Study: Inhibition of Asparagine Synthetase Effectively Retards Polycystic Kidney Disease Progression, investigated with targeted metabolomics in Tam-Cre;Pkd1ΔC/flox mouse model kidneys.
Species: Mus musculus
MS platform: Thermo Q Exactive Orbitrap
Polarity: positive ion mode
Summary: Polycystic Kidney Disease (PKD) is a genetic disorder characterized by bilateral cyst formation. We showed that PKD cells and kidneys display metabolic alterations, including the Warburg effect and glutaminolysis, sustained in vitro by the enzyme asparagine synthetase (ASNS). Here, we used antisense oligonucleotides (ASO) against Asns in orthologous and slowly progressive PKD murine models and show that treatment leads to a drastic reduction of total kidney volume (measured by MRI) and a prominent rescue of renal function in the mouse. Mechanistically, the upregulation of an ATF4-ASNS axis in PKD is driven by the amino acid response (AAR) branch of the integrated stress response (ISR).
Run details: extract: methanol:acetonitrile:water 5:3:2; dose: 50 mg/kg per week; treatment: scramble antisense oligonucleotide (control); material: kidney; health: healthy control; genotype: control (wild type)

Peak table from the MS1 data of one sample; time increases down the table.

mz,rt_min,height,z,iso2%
432.258,2.00,1.9e5,-,-
568.340,2.00,1.1e5,-,-
275.633,2.00,9.8e4,-,-
403.742,2.00,9.7e4,-,-
732.610,2.00,9.1e4,-,-
703.540,2.00,8.8e4,-,-
300.641,2.00,8.5e4,-,-
178.035,2.00,8.0e4,-,-
199.131,2.00,7.4e4,-,-
382.295,2.00,9.4e5,1,-
200.237,2.00,5.5e5,-,-
320.295,2.00,4.0e5,1,-
538.387,2.00,3.7e5,1,-
346.310,2.00,3.5e5,-,-
304.230,2.00,2.7e5,-,-
130.522,2.00,2.6e5,-,-
412.242,2.00,1.9e5,-,-
293.196,2.00,1.4e5,-,-
180.102,2.00,1.2e5,-,-
402.263,2.00,6.6e4,-,-
223.988,2.01,5.8e5,-,-
552.403,2.01,2.5e5,1,-
306.195,2.01,2.3e5,-,-
440.313,2.01,1.7e5,-,-
422.750,2.01,1.4e5,-,-
258.170,2.01,9.8e4,-,-
702.563,2.01,9.0e4,-,-
256.264,2.01,8.6e4,-,-
109.023,2.01,9.4e5,-,-
508.376,2.01,4.2e5,1,-
443.233,2.01,3.8e5,-,-
387.358,2.01,3.7e5,-,-
186.131,2.01,3.4e5,-,-
84.510,2.01,2.0e5,-,-
89.843,2.01,8.5e4,-,-
258.279,2.01,8.5e4,-,-
280.263,2.02,1.6e6,1,-
99.014,2.02,6.4e5,-,-
432.764,2.02,3.4e5,2,-
438.321,2.02,2.9e5,-,-
112.520,2.02,2.3e5,-,-
706.583,2.02,1.3e5,-,-
790.623,2.02,1.1e5,-,-
729.591,2.02,9.2e4,-,-
572.371,2.02,8.9e4,-,-
480.345,2.02,7.6e4,-,-
244.137,2.02,2.1e6,1,4
459.489,2.02,1.2e6,1,-
423.289,2.02,8.5e5,1,-
345.206,2.02,3.6e5,-,-
725.557,2.02,2.0e5,1,-
689.559,2.02,1.4e5,1,-
231.245,2.02,1.1e5,-,-
410.244,2.02,1.0e5,-,-
756.481,2.02,8.3e4,-,-
786.539,2.02,7.3e4,-,-
809.654,2.02,7.3e4,-,-
182.985,2.02,1.7e6,1,-
414.321,2.02,1.3e6,1,-
214.253,2.02,8.5e5,1,-
258.206,2.02,2.5e5,-,-
78.287,2.02,1.7e5,-,-
701.560,2.02,1.7e5,-,-
376.175,2.02,1.5e5,-,-
359.149,2.02,1.2e5,-,-
258.152,2.02,1.1e5,-,-
566.345,2.02,9.6e4,-,-
227.201,2.02,9.5e4,-,-
153.127,2.02,9.1e4,-,-
99.081,2.02,8.6e4,-,-
405.740,2.02,7.9e4,-,-
790.537,2.02,7.1e4,-,-
343.286,2.03,1.8e6,1,-
732.554,2.03,6.5e5,-,-
240.232,2.03,5.1e5,-,-
276.269,2.03,4.8e5,-,-
78.175,2.03,4.3e5,-,-
394.295,2.03,3.8e5,1,-
365.277,2.03,3.2e5,-,-
214.180,2.03,2.7e5,-,-
820.620,2.03,2.7e5,-,-
84.510,2.03,2.4e5,-,-
442.337,2.03,2.4e5,-,-
720.554,2.03,1.4e5,-,-
447.293,2.03,1.3e5,-,-
286.274,2.03,1.3e5,-,-
228.159,2.03,1.0e5,-,-
377.228,2.03,9.1e4,2,-
408.324,2.03,8.5e4,-,-
243.159,2.03,8.5e4,-,-
811.541,2.03,6.9e4,-,-
225.148,2.03,6.6e4,-,-
330.246,2.03,2.2e5,-,-
213.142,2.03,1.9e5,-,-
227.164,2.03,1.7e5,-,-
813.685,2.03,1.6e5,-,-
224.988,2.03,8.1e4,-,-
176.110,2.03,7.6e4,-,-
295.227,2.04,1.1e6,1,-
317.196,2.04,2.2e5,-,-
106.065,2.04,2.1e5,-,-
731.607,2.04,1.9e5,-,-
234.114,2.04,1.7e5,-,-
247.152,2.04,9.4e4,-,-
820.585,2.04,6.7e4,-,-
313.237,2.04,6.6e5,1,-
213.600,2.04,3.6e5,-,-
203.091,2.04,2.0e5,-,-
229.126,2.04,9.3e4,-,-
798.536,2.04,8.6e4,-,-
125.096,2.04,6.6e4,-,-
440.337,2.05,1.7e6,1,-
277.128,2.05,8.5e5,-,-
299.110,2.05,8.3e5,1,-
353.230,2.05,5.4e5,1,-
228.269,2.05,5.2e5,1,-
733.558,2.05,3.1e5,-,-
781.556,2.05,1.9e5,-,-
157.050,2.05,1.7e5,-,-
358.295,2.05,1.7e5,-,-
544.340,2.05,1.6e5,-,-
294.155,2.05,1.3e5,-,-
821.625,2.05,1.3e5,-,-
812.544,2.05,1.3e5,-,-
89.843,2.05,1.0e5,-,-
546.283,2.05,1.0e5,-,-
322.186,2.05,1.0e5,-,-
420.311,2.05,9.9e4,-,-
432.257,2.05,9.4e4,-,-
292.158,2.05,7.5e4,-,-
764.559,2.05,1.2e6,1,-
302.305,2.05,1.0e6,1,-
705.580,2.05,8.7e5,-,-
405.285,2.05,6.3e5,1,-
352.291,2.05,5.3e5,2,-
819.610,2.05,4.6e5,-,-
347.222,2.05,4.3e5,-,-
580.361,2.05,4.3e5,1,-
320.295,2.05,3.9e5,1,-
86.953,2.05,3.8e5,-,-
81.619,2.05,3.1e5,-,-
88.066,2.05,2.9e5,-,-
84.286,2.05,2.9e5,-,-
387.274,2.05,2.7e5,-,-
767.579,2.05,2.6e5,-,-
318.300,2.05,2.6e5,1,-
272.186,2.05,2.5e5,-,-
427.267,2.05,2.3e5,-,-
288.641,2.05,1.9e5,-,-
87.064,2.05,1.8e5,-,-
815.577,2.05,1.6e5,-,-
87.401,2.05,1.6e5,-,-
84.398,2.05,1.2e5,-,-
84.621,2.05,1.2e5,-,-
81.731,2.05,1.1e5,-,-
438.298,2.05,1.1e5,-,-
566.382,2.05,1.0e5,-,-
195.138,2.05,9.0e4,-,-
814.688,2.05,8.7e4,-,-
87.177,2.05,8.2e4,-,-
185.117,2.05,7.2e4,-,-
87.512,2.05,6.8e4,-,-
244.191,2.05,6.8e4,-,-
355.278,2.05,6.6e4,-,-
343.787,2.06,8.3e5,-,-
464.337,2.06,3.5e5,-,-
356.262,2.06,1.4e5,-,-
268.264,2.06,1.2e5,-,-
199.169,2.06,1.2e5,-,-
858.601,2.06,1.0e5,-,-
706.594,2.06,9.3e4,-,-
311.222,2.06,7.2e4,-,-
258.279,2.06,3.3e5,-,-
248.131,2.06,1.2e5,-,-
608.392,2.06,9.9e4,-,-
271.227,2.06,8.9e4,-,-
225.196,2.06,8.2e4,-,-
83.060,2.07,1.7e6,-,-
124.087,2.07,5.1e5,-,-
211.133,2.07,3.0e5,-,-
149.023,2.07,2.0e5,-,-
136.022,2.07,1.5e5,-,-
490.353,2.07,1.4e5,-,-
664.455,2.07,1.2e5,1,-
603.337,2.07,6.9e4,-,-
526.293,2.07,2.0e5,1,-
117.066,2.07,8.5e4,-,-
290.284,2.07,1.8e5,-,-
378.240,2.07,1.1e5,-,-
446.327,2.08,7.1e5,1,-
69.070,2.08,5.5e5,-,-
143.143,2.08,2.2e5,-,-
272.222,2.08,1.4e5,-,-
338.178,2.08,1.3e5,-,-
295.149,2.08,1.2e5,-,-
313.321,2.08,1.2e5,-,-
193.159,2.08,1.2e5,-,-
343.188,2.08,1.1e5,-,-
626.917,2.08,8.4e4,-,-
87.081,2.08,7.6e4,-,-
282.279,2.08,1.4e6,1,-
316.660,2.08,8.1e5,2,-
523.300,2.08,4.9e5,2,-
466.353,2.08,2.6e5,-,-
180.138,2.08,2.5e5,-,-
500.379,2.08,2.1e5,-,-
254.211,2.08,1.1e5,-,-
596.265,2.08,1.0e5,-,-
497.363,2.08,9.8e4,-,-
518.322,2.09,2.3e6,1,5
296.146,2.09,2.1e6,2,-
113.071,2.09,1.4e6,-,-
110.071,2.09,6.2e5,-,-
270.316,2.09,3.9e5,-,-
250.178,2.09,1.9e5,-,-
348.326,2.09,1.7e5,1,-
763.594,2.09,1.3e5,-,-
275.633,2.09,1.3e5,-,-
719.571,2.09,1.3e5,1,-
306.152,2.09,1.2e5,-,-
124.336,2.09,7.9e4,-,-
175.148,2.09,7.9e4,-,-
115.112,2.09,7.4e4,-,-
187.126,2.09,7.0e4,-,-
422.327,2.09,1.4e6,1,-
790.575,2.09,1.2e6,1,-
769.593,2.09,6.4e5,-,-
766.575,2.09,5.4e5,-,-
650.439,2.09,4.3e5,-,-
537.315,2.09,3.9e5,2,-
706.538,2.09,2.9e5,-,-
753.563,2.09,2.4e5,-,-
678.471,2.09,1.8e5,1,-
676.419,2.09,1.5e5,1,65
815.700,2.09,1.4e5,-,-
340.357,2.09,1.3e5,-,-
812.672,2.09,1.1e5,-,-
534.296,2.09,1.0e5,-,-
784.982,2.09,1.0e5,-,-
332.262,2.09,9.8e4,-,-
757.622,2.09,8.9e4,-,-
186.068,2.09,8.1e4,-,-
318.279,2.09,7.2e4,-,-
125.090,2.09,7.2e4,-,-
312.290,2.09,6.6e4,-,-
482.324,2.10,2.1e6,1,-
213.146,2.10,8.0e5,-,-
191.164,2.10,4.9e5,-,-
789.621,2.10,3.9e5,-,-
81.619,2.10,2.9e5,-,-
757.557,2.10,2.9e5,-,-
255.159,2.10,2.4e5,-,-
84.510,2.10,2.3e5,-,-
409.162,2.10,2.1e5,-,-
745.594,2.10,2.0e5,-,-
374.326,2.10,1.7e5,-,-
90.067,2.10,1.7e5,-,-
540.366,2.10,1.6e5,-,-
338.261,2.10,1.4e5,-,-
284.295,2.10,1.4e5,-,-
89.843,2.10,1.2e5,-,-
131.094,2.10,1.1e5,-,-
397.324,2.10,9.4e4,-,-
777.563,2.10,8.6e4,-,-
746.569,2.10,8.2e4,-,-
668.430,2.10,8.2e4,-,-
680.430,2.10,6.7e4,-,-
387.180,2.10,1.8e6,1,-
404.207,2.10,7.8e5,1,-
272.258,2.10,7.4e5,1,-
223.064,2.10,4.6e5,-,-
274.201,2.10,1.7e5,-,-
466.222,2.10,1.2e5,-,-
811.605,2.11,1.7e6,-,-
328.137,2.11,1.2e6,1,-
546.353,2.11,1.2e6,1,-
310.162,2.11,1.1e6,2,-
651.443,2.11,1.4e5,-,-
199.181,2.11,1.3e5,-,-
690.471,2.11,9.6e4,-,-
289.648,2.11,9.1e4,-,-
98.071,2.11,7.1e4,-,-
832.585,2.11,9.5e5,-,-
788.617,2.11,8.0e5,-,-
282.152,2.11,6.8e5,1,-
762.591,2.11,6.6e5,-,-
736.576,2.11,6.4e5,1,-
302.284,2.11,5.6e5,1,-
295.227,2.11,5.6e5,-,-
279.093,2.11,3.3e5,-,-
303.174,2.11,2.8e5,-,-
762.507,2.11,2.2e5,-,-
151.112,2.11,1.8e5,-,-
506.358,2.11,1.8e5,-,-
551.330,2.11,1.6e5,-,-
240.269,2.11,1.6e5,-,-
800.617,2.11,1.6e5,1,-
796.585,2.11,1.5e5,-,-
195.174,2.11,1.4e5,-,-
814.633,2.11,1.4e5,-,-
230.175,2.11,1.3e5,-,-
177.164,2.11,1.1e5,-,-
109.065,2.11,1.0e5,-,-
309.164,2.11,9.2e4,-,-
331.248,2.11,1.5e6,1,-
206.067,2.11,1.0e6,-,-
353.230,2.11,4.2e5,-,-
330.675,2.11,3.7e5,-,-
313.238,2.11,3.5e5,-,-
151.075,2.11,1.8e5,-,-
185.154,2.11,1.4e5,-,-
718.575,2.11,1.3e5,-,-
213.600,2.11,1.1e5,-,-
153.127,2.11,1.1e5,-,-
422.750,2.11,1.0e5,-,-
305.314,2.12,4.6e5,-,-
752.559,2.12,3.9e5,-,-
212.237,2.12,3.8e5,-,-
302.306,2.12,3.3e5,-,-
76.326,2.12,2.0e5,-,-
345.227,2.12,1.4e5,-,-
579.361,2.12,1.4e5,2,-
420.257,2.12,1.3e5,-,-
272.295,2.12,1.2e5,-,-
784.586,2.12,2.3e6,1,-
787.605,2.12,1.8e6,-,-
81.045,2.12,1.5e6,-,-
834.601,2.12,1.5e6,1,26
91.054,2.12,1.4e6,1,-
768.590,2.12,1.4e6,-,-
472.342,2.12,1.3e6,1,-
818.607,2.12,1.0e6,-,-
140.082,2.12,9.2e5,-,-
76.075,2.12,8.6e5,-,-
833.589,2.12,6.2e5,-,-
812.610,2.12,5.9e5,-,-
91.055,2.12,5.3e5,-,-
744.590,2.12,3.5e5,-,-
770.600,2.12,2.0e5,-,-
76.075,2.12,1.8e5,-,-
557.348,2.12,1.7e5,2,-
582.377,2.12,1.6e5,-,-
745.558,2.12,1.5e5,-,-
772.586,2.12,1.2e5,-,-
815.636,2.12,1.1e5,-,-
742.575,2.12,1.1e5,-,-
415.212,2.12,1.0e5,-,-
794.568,2.12,9.0e4,-,-
702.544,2.12,8.8e4,-,-
692.430,2.12,8.7e4,-,-
797.589,2.12,8.6e4,-,-
299.259,2.12,8.3e4,-,-
795.574,2.12,7.6e4,-,-
692.559,2.12,6.9e4,-,-
197.154,2.12,6.7e4,-,-
768.554,2.13,2.2e6,-,-
816.591,2.13,7.9e5,1,-
513.322,2.13,3.3e5,2,-
535.335,2.13,2.3e5,2,-
778.575,2.13,2.1e5,1,-
776.559,2.13,2.1e5,-,-
730.538,2.13,1.3e5,1,-
785.653,2.13,1.3e5,-,-
763.511,2.13,1.1e5,-,-
241.180,2.13,1.0e5,-,-
820.585,2.13,9.1e4,-,-
181.122,2.13,8.4e4,-,-
484.385,2.13,8.2e4,-,-
622.408,2.13,2.1e5,-,-
242.284,2.13,2.1e5,-,-
816.704,2.13,1.2e5,-,-
440.358,2.13,1.2e5,-,-
85.395,2.13,9.5e4,-,-
676.455,2.13,9.3e4,-,-
87.177,2.13,8.2e4,-,-
681.495,2.13,8.0e4,-,-
225.149,2.13,7.8e4,-,-
528.410,2.13,6.9e4,-,-
491.309,2.14,2.6e5,2,-
813.620,2.14,2.1e5,-,-
558.421,2.14,1.9e5,-,-
451.320,2.14,1.8e5,-,-
876.533,2.14,7.6e4,-,-
178.123,2.14,6.1e5,1,-
198.185,2.14,6.0e5,-,-
294.227,2.14,5.6e5,-,-
299.183,2.14,5.3e5,-,-
194.154,2.14,5.2e5,1,-
171.138,2.14,4.6e5,-,-
277.201,2.14,4.4e5,-,-
327.008,2.14,4.1e5,-,-
329.005,2.14,3.6e5,-,-
311.185,2.14,3.0e5,-,-
469.296,2.14,2.0e5,-,-
344.316,2.14,9.1e4,-,-
396.332,2.14,8.2e4,-,-
74.096,2.15,9.3e5,-,-
225.196,2.15,2.2e5,-,-
468.368,2.15,1.7e5,1,-
832.505,2.15,7.6e4,-,-
